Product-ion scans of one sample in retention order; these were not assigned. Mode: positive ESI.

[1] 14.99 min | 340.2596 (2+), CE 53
mz,intensity
55.0544,9
82.0652,11
83.0493,5
83.0856,23
100.0758,8
100.1122,100
101.1156,7
110.0601,9
111.0442,13
117.1385,6
128.0707,12
141.1152,5
154.1228,6
163.6436,11
182.1540,33
199.1806,4
209.1649,22
210.1489,62
211.1521,8
213.1781,25
213.6794,8
226.1912,6
227.1752,37
227.6766,4
228.1588,6
276.7276,87
277.2293,33
277.7295,6
326.2806,13
331.2541,20
331.7562,10
340.2592,68
343.3064,47
344.3100,12
452.3591,28
453.3549,10

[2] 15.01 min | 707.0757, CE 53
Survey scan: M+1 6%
mz,intensity
71.0371,10
84.0443,3
84.0807,5
86.0964,2
88.0637,7
92.0584,10
177.0435,49
179.0405,5
184.0738,3
194.0709,2
230.0464,5
283.0498,100
283.0818,3
285.0469,21
336.0532,47
338.0497,12
389.0572,3

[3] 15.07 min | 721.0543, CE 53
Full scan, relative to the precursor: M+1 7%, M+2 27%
mz,intensity
73.0340,17
89.0365,9
90.0610,11
92.0585,85
93.0194,24
95.0161,11
147.0764,15
179.0406,33
181.0376,41
183.0346,21
184.0727,19
285.0498,10
287.0431,78
289.0410,100
290.0011,17
291.0386,38
292.0006,14
338.0480,9
340.0475,34
342.0438,52
343.0063,14
344.0420,38
345.0033,26
346.0364,17

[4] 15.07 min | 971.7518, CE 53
mz,intensity
466.3947,55
591.1953,67
652.0027,72
676.3483,85
732.0416,100
785.0823,95
968.6189,89

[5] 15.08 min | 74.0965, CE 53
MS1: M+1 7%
mz,intensity
56.0497,1
74.0965,100

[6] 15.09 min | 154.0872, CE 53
mz,intensity
60.0568,13
88.0516,2
89.0549,100
107.0656,13
107.0781,4
135.0596,2
136.0638,54
154.0872,4

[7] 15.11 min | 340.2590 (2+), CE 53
mz,intensity
55.0544,10
82.0651,11
83.0491,6
83.0856,18
100.0757,7
100.1122,100
101.1156,7
110.0602,9
111.0441,13
128.0707,12
141.1149,5
154.1230,5
163.6437,10
182.1539,30
183.1575,4
199.1811,4
209.1648,23
210.1489,56
211.1523,8
213.1779,26
213.6792,6
226.1908,6
227.1750,36
227.6774,6
228.1590,6
276.7277,72
277.2292,31
277.7311,5
326.2798,10
331.2537,17
331.7561,9
340.2592,65
343.3062,41
344.3094,11
452.3592,24
453.3545,11

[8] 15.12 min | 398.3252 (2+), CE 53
mz,intensity
82.0526,4
82.0650,2
83.0492,2
83.0856,6
84.0444,4
92.0576,4
100.0759,2
100.1123,58
101.1155,2
110.0599,2
110.0715,3
111.0441,3
117.1388,3
128.0709,3
130.0498,3
148.0606,3
163.6439,4
171.9931,2
182.1542,4
184.0737,6
209.1649,12
210.1491,11
210.1673,2
213.1785,4
226.1922,2
227.1758,7
252.9670,3
326.2792,2
343.3066,13
344.3094,2
398.3251,100
435.3341,2
452.3576,2
453.3452,2
569.4725,7
570.4743,3

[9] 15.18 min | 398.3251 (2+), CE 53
mz,intensity
82.0526,2
82.0653,2
83.0493,1
83.0856,7
100.0759,4
100.1122,57
101.1154,3
110.0602,2
111.0442,3
117.1386,2
128.0705,2
154.1230,1
163.6443,3
182.1542,4
184.0731,3
193.1344,2
209.1649,8
210.1492,9
211.1517,1
213.1780,5
213.6799,2
226.1915,1
227.1751,6
252.9679,1
326.2795,3
336.2271,1
343.3064,12
344.3100,2
365.2073,1
398.3249,100
399.8268,2
452.3560,2
453.3423,3
569.4749,7
570.4794,2

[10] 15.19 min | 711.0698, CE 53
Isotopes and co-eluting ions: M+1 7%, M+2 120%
mz,intensity
71.0371,15
73.0342,4
76.0869,3
88.0636,12
90.0607,2
92.0608,3
105.0911,2
177.0435,45
179.0406,29
181.0379,4
230.0466,5
232.0434,5
283.0498,63
284.0470,3
285.0469,100
286.0446,2
287.0439,31
336.0530,23
338.0500,55
340.0468,20
391.0528,3
393.0508,3

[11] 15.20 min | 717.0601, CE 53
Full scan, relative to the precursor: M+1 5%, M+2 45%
mz,intensity
59.0605,3
71.0371,12
73.0342,7
88.0637,8
90.0608,7
92.0611,3
93.0191,10
95.0162,3
177.0435,23
179.0406,52
181.0376,31
181.9993,3
183.0347,3
183.9965,3
232.0435,6
234.0402,5
283.0497,13
285.0468,67
286.0460,4
287.0439,100
288.0060,5
288.0421,5
289.0410,54
290.0025,8
291.0369,7
291.9992,4
336.0543,2
338.0501,22
340.0471,56
341.0468,4
342.0442,43
343.0060,5
344.0404,9
345.0013,4
393.0500,2
395.0476,3

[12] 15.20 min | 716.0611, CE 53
mz,intensity
59.0605,3
71.0371,13
73.0341,9
76.0868,3
88.0636,9
90.0607,5
92.0556,3
92.0622,2
93.0192,4
177.0435,26
179.0405,47
181.0376,21
232.0429,6
234.0400,5
283.0494,20
285.0468,85
287.0439,100
289.0409,41
290.0024,3
291.0373,3
336.0536,4
338.0500,32
340.0471,54
341.0458,2
342.0441,33
343.0064,2
344.0419,6
393.0494,3
395.0473,3

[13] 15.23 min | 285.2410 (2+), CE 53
mz,intensity
55.0544,12
81.0334,3
82.0651,3
83.0492,3
83.0857,8
85.0285,4
92.0584,2
100.0215,4
100.1122,70
101.1152,4
110.0600,3
110.0712,6
111.0443,3
117.1389,6
122.0272,5
146.0271,5
154.1225,3
155.1125,2
156.0769,2
161.0961,2
163.6439,5
182.1537,2
199.1806,3
209.1646,11
210.1489,4
210.1676,2
213.1778,12
213.6803,3
215.0549,3
227.1754,8
249.1842,3
251.0767,3
285.2410,100
343.3066,16
344.3102,3
453.3471,3

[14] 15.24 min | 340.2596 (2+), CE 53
mz,intensity
55.0545,19
82.0651,13
83.0491,7
83.0856,23
100.0759,7
100.1122,100
101.1158,6
110.0603,12
111.0442,13
117.1389,4
128.0708,7
140.0706,4
154.1226,5
163.6437,13
182.1541,31
199.1804,6
209.1651,24
210.1490,55
211.1520,8
213.1779,27
213.6803,5
226.1912,6
227.1752,36
227.6768,7
228.1594,5
276.7278,80
277.2291,30
277.7309,4
326.2796,12
331.2537,23
331.7557,10
340.2593,89
343.3063,45
344.3093,10
452.3594,27
453.3545,9

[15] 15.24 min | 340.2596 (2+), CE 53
mz,intensity
55.0544,9
82.0652,12
83.0492,7
83.0856,18
100.0759,5
100.1122,100
101.1155,5
110.0601,10
111.0442,13
117.1386,6
128.0706,10
141.1148,4
154.1226,6
163.6437,9
182.1540,31
183.1579,5
209.1650,22
210.1489,53
211.1528,8
213.1781,25
213.6793,8
226.1913,4
227.1752,31
227.6770,5
228.1591,5
276.7277,71
277.2292,25
277.7305,5
326.2808,10
331.2538,14
331.7564,7
340.2593,68
343.3064,38
344.3094,9
452.3592,24
453.3526,10

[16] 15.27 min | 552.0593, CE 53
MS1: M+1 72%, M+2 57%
mz,intensity
61.8881,9
71.0370,29
75.0513,11
88.0637,20
177.0436,98
179.0405,100
181.0380,19
188.8413,10
283.0507,43
285.0464,98
287.0448,40
300.3450,11
336.0542,19
338.0511,37
340.0473,18
342.0443,17

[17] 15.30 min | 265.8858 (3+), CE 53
mz,intensity
81.0448,14
82.0654,3
83.0856,4
100.1122,30
101.1155,2
110.0602,3
111.0442,2
113.0295,4
120.0445,3
122.0713,100
123.0751,7
133.0609,3
141.1147,5
144.0478,26
145.0516,2
163.6437,7
172.1572,3
182.1534,2
199.1808,3
209.1648,6
210.1492,3
213.1780,16
213.6797,4
227.1754,18
227.6766,5
248.1123,4
265.8859,7
326.2793,3
343.3065,25
344.3092,5

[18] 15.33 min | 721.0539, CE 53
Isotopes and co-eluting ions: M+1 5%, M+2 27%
mz,intensity
71.0371,15
73.0342,14
75.9925,9
81.0424,7
88.0638,11
90.0610,8
92.0565,20
93.0192,57
95.0162,29
110.0458,8
177.0437,9
179.0405,43
181.0376,56
181.9988,11
183.0351,15
183.9959,21
185.9933,11
285.0464,23
287.0443,99
288.0074,6
288.0393,6
289.0411,100
290.0033,34
290.0354,7
291.0387,33
291.9992,45
293.0331,6
293.9957,16
340.0475,28
342.0436,64
343.0052,14
343.0424,6
344.0412,44
345.0025,29
346.0396,10
347.0002,20

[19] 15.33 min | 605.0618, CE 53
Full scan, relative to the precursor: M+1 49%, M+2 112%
mz,intensity
71.0370,23
88.0636,14
90.9770,7
103.8584,7
134.9739,8
177.0433,100
179.0404,74
181.0373,14
283.0497,47
285.0465,95
287.0441,37
315.2525,8
336.0536,23
338.0502,56
340.0463,24
391.0507,16
393.0518,8
487.9243,9
498.8140,8
515.6510,9
559.9648,9

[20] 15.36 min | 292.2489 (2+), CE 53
mz,intensity
55.0544,8
68.0494,2
80.0495,2
82.0650,2
83.0490,2
83.0602,2
83.0856,6
84.0444,2
86.0965,2
97.0285,2
100.1122,36
101.1157,2
110.0600,2
111.0441,2
114.1278,15
117.1385,2
121.0282,3
121.0992,3
126.0547,1
131.1542,3
170.6512,5
182.1541,2
209.1643,3
210.1492,3
220.1857,10
220.6877,2
227.1746,2
245.0279,2
273.1079,5
274.0894,3
292.2489,100
340.2953,3
343.3059,1
357.3220,14
358.3265,4
466.3758,2

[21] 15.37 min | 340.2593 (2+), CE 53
mz,intensity
55.0545,11
82.0652,13
83.0492,6
83.0856,22
100.0758,8
100.1123,100
101.1155,6
109.9827,9
110.0602,11
111.0442,14
117.1387,7
128.0707,12
154.1227,6
163.6440,10
182.1540,34
209.1649,23
210.1490,55
211.1523,7
213.0097,6
213.1780,28
213.6796,9
226.1915,7
227.1753,32
227.6768,6
228.1591,6
276.7278,77
277.2294,29
277.7309,8
326.2806,12
331.2536,19
331.7556,7
340.2594,69
343.3065,46
344.3094,9
452.3595,26
453.3548,12

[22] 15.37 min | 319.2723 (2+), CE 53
mz,intensity
55.0545,5
69.0700,3
82.0651,2
83.0856,7
92.0598,1
100.1122,46
101.1156,3
110.0600,2
111.0441,2
117.1386,2
128.0705,1
134.1257,2
148.1225,3
163.6439,2
168.1746,5
182.1538,2
185.2012,3
197.6752,5
198.1764,1
209.1650,4
210.1488,4
213.1779,2
227.1751,2
247.2089,2
247.7110,1
261.2072,1
294.2546,1
295.2379,1
319.2723,100
320.7765,1
326.2803,1
343.3060,3
394.3429,2
411.3689,14
412.3719,4
520.4214,1

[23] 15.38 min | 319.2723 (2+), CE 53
mz,intensity
55.0545,5
69.0699,3
82.0651,1
83.0856,7
92.0575,1
100.1122,44
101.1155,3
110.0600,2
111.0440,1
117.1385,2
128.0708,1
134.1255,2
148.1227,2
154.1228,1
163.6437,2
168.1746,5
182.1540,2
185.2017,3
197.6753,5
198.1768,1
199.1806,1
209.1646,5
210.1495,4
213.1778,2
227.1755,2
247.2087,2
261.2069,1
285.2400,1
294.2536,1
319.2722,100
320.7761,2
343.3062,3
394.3417,3
411.3690,14
412.3715,4
520.4196,1

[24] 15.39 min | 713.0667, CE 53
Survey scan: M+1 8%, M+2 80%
mz,intensity
71.0371,15
73.0341,5
76.0869,2
88.0637,10
90.0606,3
92.0585,4
105.0910,2
177.0435,35
179.0405,40
181.0376,9
230.0460,4
232.0433,6
234.0411,3
283.0499,38
285.0469,100
286.0446,3
287.0439,58
289.0411,9
336.0526,11
338.0502,45
340.0472,40
342.0441,9
391.0527,2
393.0514,4

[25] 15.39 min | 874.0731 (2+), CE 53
mz,intensity
177.0435,54
179.0406,60
283.0496,38
285.0468,69
287.0437,53
311.5484,20
312.5461,19
336.0527,38
338.0499,100
339.0486,19
340.0471,77
342.0442,30
365.5500,31
366.5506,20
391.0531,43
392.0513,22
393.0500,63
394.0493,21
395.0470,22
417.5546,31
418.5532,70
419.5516,96
420.5511,66
421.5502,18
444.0562,35
445.0551,37
446.0539,70
447.0526,32
448.0500,35
472.5586,19
473.5535,17
499.0555,25
501.0547,17
552.0620,35
553.0595,49
554.0555,35

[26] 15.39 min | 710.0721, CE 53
mz,intensity
71.0371,17
73.0343,4
88.0637,10
90.0606,2
92.0608,3
105.0910,2
177.0435,57
179.0405,30
181.0377,3
230.0462,8
232.0431,6
283.0498,98
285.0468,100
287.0436,18
336.0529,37
338.0501,58
340.0475,14
389.0552,2
391.0540,4

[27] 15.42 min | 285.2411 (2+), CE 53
mz,intensity
55.0545,8
82.0651,2
83.0491,2
83.0855,7
100.1122,55
101.1154,3
110.0602,3
111.0442,1
117.1387,4
141.1150,2
154.1223,3
163.6439,4
172.1575,1
182.1541,3
199.1805,1
209.1650,9
210.1488,4
210.1680,2
213.1781,10
213.6800,3
227.1756,8
285.2411,100
326.2794,3
343.3067,15
344.3098,4
452.3593,2
453.3503,1

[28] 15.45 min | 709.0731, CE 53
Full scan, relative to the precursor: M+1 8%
mz,intensity
71.0371,12
88.0636,10
92.0585,3
105.0911,2
177.0435,52
179.0405,19
230.0460,6
232.0430,4
283.0497,100
284.0480,2
285.0468,71
287.0439,5
336.0530,39
337.0501,2
338.0500,43
340.0473,4
389.0548,3
391.0515,4

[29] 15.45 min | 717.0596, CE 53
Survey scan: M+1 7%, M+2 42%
mz,intensity
71.0372,16
73.0341,10
76.0869,3
88.0637,9
90.0608,6
92.0555,4
92.0620,3
93.0191,6
177.0435,21
179.0406,57
181.0376,29
181.9992,2
183.0349,4
183.9963,3
232.0434,5
234.0406,5
283.0494,11
285.0468,69
286.0458,4
287.0439,100
288.0060,3
288.0421,4
289.0409,52
290.0022,5
291.0379,8
291.9992,2
336.0540,3
338.0501,22
339.0477,2
340.0470,54
341.0454,4
342.0442,48
343.0053,3
344.0414,12
393.0515,3
395.0485,4

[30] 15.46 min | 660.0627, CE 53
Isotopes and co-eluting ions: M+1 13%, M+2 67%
mz,intensity
59.0602,4
64.0819,5
67.0147,4
71.0371,20
81.0739,4
88.0636,15
90.0607,7
157.1420,5
176.1415,4
177.0436,40
179.0407,58
181.0376,14
232.0425,9
283.0502,37
285.0467,100
287.0437,72
289.0408,10
336.0518,8
338.0499,37
340.0466,42
342.0427,8

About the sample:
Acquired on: Thermo Q Exactive Orbitrap
Method: MS/MS positive mode
Run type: pooled QC
Sample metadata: chromatography: HILIC; SeQuant ZIC-pHILIC (150 x 4.2 mm, 5 um); material: Cultured cells
Title: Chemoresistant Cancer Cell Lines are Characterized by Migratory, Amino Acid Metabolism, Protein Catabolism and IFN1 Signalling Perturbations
